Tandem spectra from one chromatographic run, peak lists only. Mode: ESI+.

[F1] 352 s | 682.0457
Ion m/z	285.254	317.933	321.940	341.057	413.262	469.187	560.698	597.949	598.009	598.953	599.941	608.919	648.321	680.467
norm. int.	83	80	66	104	67	88	81	1000	74	167	313	89	88	84

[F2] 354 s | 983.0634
Ion m/z	318.939	406.269	453.352	506.094	511.910	546.245	594.896	598.945	659.997	715.094	809.017	829.186	922.009	923.025
norm. int.	179	128	126	89	122	141	89	132	155	116	104	104	1000	286

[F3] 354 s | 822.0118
Ion m/z	281.932	305.114	310.215	315.024	355.028	356.836	403.252	422.983	517.129	609.012	611.295	681.086	690.001	822.016
norm. int.	91	99	85	107	95	147	88	106	83	99	95	101	99	1000

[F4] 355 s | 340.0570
Ion m/z	185.147	197.047	225.040	229.071	234.905	272.234	282.150	293.214	295.192	301.177	323.240	328.132	338.237	340.058
norm. int.	37	89	161	38	28	72	25	28	40	18	34	31	58	1000

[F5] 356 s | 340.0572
Ion m/z	197.040	224.124	225.040	227.012	231.051	256.262	257.274	274.103	279.157	306.281	317.061	321.055	337.239	340.057
norm. int.	52	60	57	52	109	122	92	91	74	46	107	74	87	1000

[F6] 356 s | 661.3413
Ion m/z	209.116	238.069	288.956	325.179	333.831	461.118	479.098	480.936	483.912	493.262	530.419	560.743	615.904	617.902
norm. int.	1000	137	169	405	166	126	161	128	175	377	126	154	279	423

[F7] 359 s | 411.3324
Ion m/z	220.030	225.041	228.021	267.992	277.136	294.138	352.283	355.125	356.247	369.157	391.019	394.305	395.296	411.329
norm. int.	134	199	136	163	126	146	176	119	126	132	126	176	119	1000

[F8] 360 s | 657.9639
Ion m/z	215.184	260.914	272.978	314.204	482.219	492.318	505.157	519.172	538.980	615.922	616.919	617.911	618.913	619.165
norm. int.	178	145	130	148	145	130	122	226	178	1000	273	816	134	201

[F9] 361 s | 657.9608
Ion m/z	272.913	348.998	387.026	410.955	430.815	464.997	478.703	502.505	582.287	615.913	615.966	617.911	618.916	655.306
norm. int.	144	98	93	120	102	96	133	102	113	761	107	1000	104	95

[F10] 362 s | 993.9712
Ion m/z	277.850	287.017	320.799	417.209	547.839	679.759	720.472	723.084	730.989	823.060	855.515	922.012	945.993	993.976
norm. int.	123	130	119	142	130	166	178	116	145	119	167	1000	121	437

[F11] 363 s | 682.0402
Ion m/z	226.116	250.815	317.936	335.924	401.689	406.176	448.836	483.939	523.154	597.945	599.948	600.962	679.458	680.477
norm. int.	168	153	155	156	149	152	156	137	137	1000	219	222	372	187

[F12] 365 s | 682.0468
Ion m/z	178.121	207.030	240.996	317.219	390.011	402.769	432.075	538.991	551.207	563.834	597.948	598.757	598.934	599.949
norm. int.	111	133	107	122	117	155	113	130	124	108	1000	130	224	345

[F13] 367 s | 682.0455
Ion m/z	223.113	379.418	385.025	425.914	428.074	466.848	508.180	511.049	572.415	578.872	597.949	599.947	625.053	657.060
norm. int.	164	124	113	139	139	105	135	129	136	126	1000	510	116	108

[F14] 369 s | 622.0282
Ion m/z	243.144	244.941	261.016	285.079	332.316	351.973	361.192	393.967	394.976	409.053	524.478	541.021	558.015	622.032
norm. int.	150	186	122	130	178	126	126	120	120	146	113	133	160	1000

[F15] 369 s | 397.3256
Ion m/z	189.053	198.199	264.006	341.229	362.292	376.208	377.131	378.291	379.314	380.322	380.939	382.306	397.320
norm. int.	94	82	119	84	40	84	44	63	1000	40	36	54	75

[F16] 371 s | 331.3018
Ion m/z	191.001	207.031	208.030	209.010	210.016	223.062	225.043	226.044	227.021	281.051	282.057	283.034	299.061	300.060
norm. int.	39	196	67	66	43	283	1000	255	176	141	65	87	274	93

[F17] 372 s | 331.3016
Ion m/z	207.031	209.012	223.064	224.066	225.042	226.042	227.019	227.043	265.015	281.051	283.029	299.061	300.064	313.205
norm. int.	160	53	438	153	1000	322	250	83	56	107	137	362	84	54

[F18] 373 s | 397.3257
Ion m/z	271.038	309.095	321.323	334.143	335.151	336.334	339.383	353.160	377.299	377.328	379.312	380.314	381.320	395.265
norm. int.	50	71	83	87	85	50	103	97	54	85	1000	259	79	110

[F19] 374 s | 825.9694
Ion m/z	203.095	365.182	395.177	404.942	444.033	449.915	516.061	545.264	664.945	670.067	693.945	695.923	822.026	825.967
norm. int.	35	32	31	28	37	34	36	27	26	37	61	40	120	1000

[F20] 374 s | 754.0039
Ion m/z	364.944	369.874	434.889	475.364	511.045	576.513	581.935	638.904	694.960	711.956	712.958	713.961	714.080	714.969
norm. int.	31	38	41	32	59	35	41	31	31	1000	85	339	32	109

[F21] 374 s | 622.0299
Ion m/z	204.976	228.944	331.215	357.244	387.067	415.980	468.972	523.356	539.990	557.002	558.002	564.961	595.020	622.026
norm. int.	105	101	75	91	83	101	117	107	116	95	95	84	99	1000

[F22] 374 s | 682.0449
Ion m/z	281.035	330.974	331.207	416.672	445.032	465.378	465.924	498.896	544.911	596.214	597.948	598.946	599.938	680.456
norm. int.	160	132	182	132	132	156	195	172	148	193	1000	180	198	132

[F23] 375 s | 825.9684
Ion m/z	222.015	366.989	497.659	500.681	574.807	579.022	609.009	673.949	765.395	783.918	792.151	822.013	823.006	825.965
norm. int.	26	29	33	22	23	24	27	22	29	40	28	95	43	1000

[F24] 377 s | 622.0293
Ion m/z	290.147	312.015	336.946	348.115	352.950	363.001	438.996	476.996	477.974	500.201	513.987	540.001	620.061	622.027
norm. int.	128	180	127	130	106	111	164	105	152	109	131	216	131	1000

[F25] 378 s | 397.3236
Ion m/z	181.062	296.287	300.952	321.320	335.258	341.238	346.155	359.242	365.231	374.217	379.313	380.312	381.310	382.324
norm. int.	60	61	65	94	57	61	75	49	64	45	1000	111	106	35

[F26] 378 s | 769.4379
Ion m/z	199.176	226.116	278.116	292.141	309.176	361.185	398.309	517.267	529.346	534.294	607.308	748.524	760.430	766.411
norm. int.	253	391	188	182	395	177	191	381	193	1000	329	207	186	227

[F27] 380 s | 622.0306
Ion m/z	270.932	275.025	294.042	295.186	300.200	310.926	311.200	349.968	356.878	417.949	456.009	477.298	540.008	622.028
norm. int.	119	108	115	106	138	106	112	122	108	115	141	122	166	1000

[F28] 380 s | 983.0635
Ion m/z	383.091	403.143	443.009	457.009	468.034	485.251	527.513	554.910	623.307	625.905	821.234	922.007	923.028	944.029
norm. int.	145	164	174	184	161	162	228	159	151	153	149	1000	159	191

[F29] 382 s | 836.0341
Ion m/z	259.128	293.215	357.147	413.264	470.100	586.192	689.368	706.950	747.927	753.006	769.036	808.002	809.009	836.035
norm. int.	99	76	86	74	75	82	87	80	78	84	82	1000	310	449

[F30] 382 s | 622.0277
Ion m/z	237.105	313.193	359.264	399.986	457.970	467.165	476.006	509.185	540.005	558.009	584.126	586.485	605.049	622.030
norm. int.	96	93	76	92	62	61	80	76	223	64	89	66	80	1000

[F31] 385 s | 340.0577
Ion m/z	197.042	225.043	241.034	246.034	253.161	277.188	323.226	340.059
norm. int.	138	116	80	36	43	94	50	1000

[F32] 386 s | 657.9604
Ion m/z	189.014	200.162	298.866	371.164	371.888	405.849	409.858	432.047	483.895	572.982	615.921	616.120	617.906	618.917
norm. int.	99	148	88	97	110	125	88	116	84	141	1000	90	707	109

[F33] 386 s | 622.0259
Ion m/z	186.969	231.130	295.196	325.230	331.223	401.958	423.158	476.004	502.158	509.445	540.021	562.172	603.412	622.034
norm. int.	77	70	65	86	82	71	98	146	68	69	92	96	80	1000

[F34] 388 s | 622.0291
Ion m/z	262.992	311.196	329.955	336.158	452.002	459.197	468.420	531.199	540.020	548.935	563.976	572.000	619.379	622.028
norm. int.	90	78	91	79	104	98	72	87	136	83	88	78	72	1000

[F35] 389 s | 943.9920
Ion m/z	258.973	305.208	391.107	400.011	410.228	414.143	460.170	525.118	621.905	730.058	778.414	785.141	792.063	943.998
norm. int.	114	90	95	86	121	114	96	113	94	105	105	90	85	1000

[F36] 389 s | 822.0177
Ion m/z	327.198	341.207	410.945	488.937	572.001	582.068	584.068	589.019	639.022	729.066	752.992	758.016	819.305	822.022
norm. int.	224	227	213	249	333	186	197	183	216	205	199	197	219	1000

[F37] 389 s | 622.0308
Ion m/z	189.006	277.177	311.192	326.799	394.004	415.825	451.233	476.012	484.078	494.138	539.995	541.005	619.436	622.029
norm. int.	88	95	107	140	97	164	88	85	85	132	500	95	90	1000

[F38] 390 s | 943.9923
Ion m/z	178.882	258.106	335.230	398.299	499.120	550.981	581.296	677.630	679.411	752.801	783.951	909.054	927.293	943.994
norm. int.	70	104	112	77	101	82	73	70	88	96	115	80	78	1000

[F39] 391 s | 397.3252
Ion m/z	187.122	256.928	265.971	296.297	312.337	323.337	325.020	361.228	364.281	379.315	379.401	380.319	381.315	381.353
norm. int.	73	44	58	173	47	64	43	66	46	1000	45	202	35	56

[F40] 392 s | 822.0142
Ion m/z	334.037	377.059	423.976	449.919	472.883	552.890	570.900	600.764	622.540	655.810	749.283	753.931	783.926	822.010
norm. int.	105	99	126	147	126	90	104	94	116	115	82	86	155	1000

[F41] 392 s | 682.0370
Ion m/z	317.943	394.263	449.849	466.993	481.131	483.158	511.048	514.364	545.084	597.951	598.951	599.947	636.801	680.464
norm. int.	124	137	152	130	134	171	135	191	172	1000	168	503	152	135

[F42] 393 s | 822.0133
Ion m/z	255.186	292.271	293.260	380.099	416.224	433.904	438.852	467.029	484.269	487.154	746.106	806.203	817.004	822.010
norm. int.	224	232	208	276	257	235	224	216	208	305	205	281	232	1000

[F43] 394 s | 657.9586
Ion m/z	232.089	240.193	301.055	302.849	312.020	329.998	416.918	483.904	529.149	615.915	616.923	617.909	618.918	619.918
norm. int.	129	165	198	140	143	160	126	195	151	840	151	1000	138	288

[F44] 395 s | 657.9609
Ion m/z	227.123	315.903	339.012	373.881	404.915	480.497	504.915	515.989	615.916	616.925	617.918	618.905	619.901	656.381
norm. int.	116	116	123	123	117	129	111	112	1000	183	883	142	222	117

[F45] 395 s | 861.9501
Ion m/z	340.064	385.204	455.280	465.095	505.171	514.985	515.932	524.957	542.933	661.951	667.089	772.945	799.019	861.950
norm. int.	119	125	110	165	128	107	137	104	150	116	110	126	122	1000

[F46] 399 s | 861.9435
Ion m/z	285.236	320.744	329.991	352.978	373.220	505.117	535.471	544.035	623.172	695.053	787.444	799.379	815.372	861.947
norm. int.	144	120	151	183	127	199	138	118	132	123	124	158	126	1000

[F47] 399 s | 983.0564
Ion m/z	253.015	394.257	466.991	498.475	579.019	653.042	655.151	670.114	792.434	803.667	814.420	867.108	922.008	923.024
norm. int.	186	169	172	178	169	184	178	218	193	234	172	182	1000	249

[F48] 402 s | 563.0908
Ion m/z	185.049	225.043	242.019	270.964	286.003	286.998	362.021	375.076	410.110	417.241	418.912	455.694	485.266	563.090
norm. int.	132	155	158	103	109	105	116	122	125	103	147	139	106	1000

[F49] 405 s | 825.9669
Ion m/z	245.077	258.101	277.222	464.299	501.840	582.104	630.978	693.934	705.023	733.189	781.067	783.920	822.019	825.967
norm. int.	28	25	28	26	32	42	27	34	24	24	23	25	35	1000

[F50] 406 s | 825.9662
Ion m/z	184.065	218.970	337.281	342.930	473.068	519.813	547.242	693.998	710.324	723.740	758.774	822.040	824.045	825.963
norm. int.	39	38	34	34	32	50	37	42	47	35	45	109	55	1000

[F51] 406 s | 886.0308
Ion m/z	543.959	561.108	596.200	656.962	680.576	700.401	730.186	744.964	772.986	803.018	805.054	843.983	844.982	853.978
norm. int.	82	65	65	66	82	71	88	79	63	71	64	1000	143	62

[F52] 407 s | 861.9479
Ion m/z	245.105	297.062	300.956	501.825	511.340	522.093	561.116	587.787	594.967	647.048	769.605	786.238	831.313	861.947
norm. int.	150	152	176	134	150	140	154	164	138	136	136	142	206	1000

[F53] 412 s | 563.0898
Ion m/z	223.070	233.073	255.129	285.014	291.194	301.067	321.077	327.285	339.024	386.820	530.326	545.080	545.306	563.092
norm. int.	143	122	90	97	95	113	122	100	126	112	91	239	94	1000

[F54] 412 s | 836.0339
Ion m/z	268.004	323.077	373.194	383.050	522.771	575.004	651.049	675.985	726.270	800.169	807.993	808.998	810.021	836.027
norm. int.	147	138	140	131	155	140	144	173	167	178	964	251	142	1000

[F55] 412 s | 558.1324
Ion m/z	225.040	247.010	274.100	281.046	299.061	301.059	341.017	344.969	355.070	357.061	359.026	360.031	418.999	491.018
norm. int.	137	144	166	189	433	165	301	158	203	148	1000	416	159	139

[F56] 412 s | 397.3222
Ion m/z	199.022	210.152	238.988	323.227	331.091	331.215	355.206	359.262	361.213	369.749	378.272	379.315	380.319	394.217
norm. int.	112	169	128	121	126	92	105	86	95	151	88	1000	303	105

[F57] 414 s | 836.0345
Ion m/z	195.084	357.220	491.036	603.992	619.071	621.911	678.183	704.040	748.141	777.516	807.418	808.001	809.000	836.029
norm. int.	110	125	84	96	88	96	89	136	88	131	102	1000	547	675

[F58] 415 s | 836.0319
Ion m/z	377.160	521.989	526.312	602.103	610.997	630.711	693.990	750.995	795.002	807.997	809.002	817.377	819.017	836.022
norm. int.	160	155	146	190	159	210	155	129	157	1000	250	144	137	584

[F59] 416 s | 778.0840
Ion m/z	263.076	312.070	345.011	376.324	401.260	424.479	429.179	429.255	489.831	535.296	636.744	693.994	695.013	695.975
norm. int.	92	77	102	72	89	93	89	81	78	81	80	1000	218	87

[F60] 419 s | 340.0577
Ion m/z	197.048	213.110	225.041	227.044	256.298	301.141	326.021	340.059
norm. int.	91	92	99	123	100	80	57	1000

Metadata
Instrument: maXis
Sample: run type: blank; method: C18 reversed phase, ESI, maXis Q-TOF
Study: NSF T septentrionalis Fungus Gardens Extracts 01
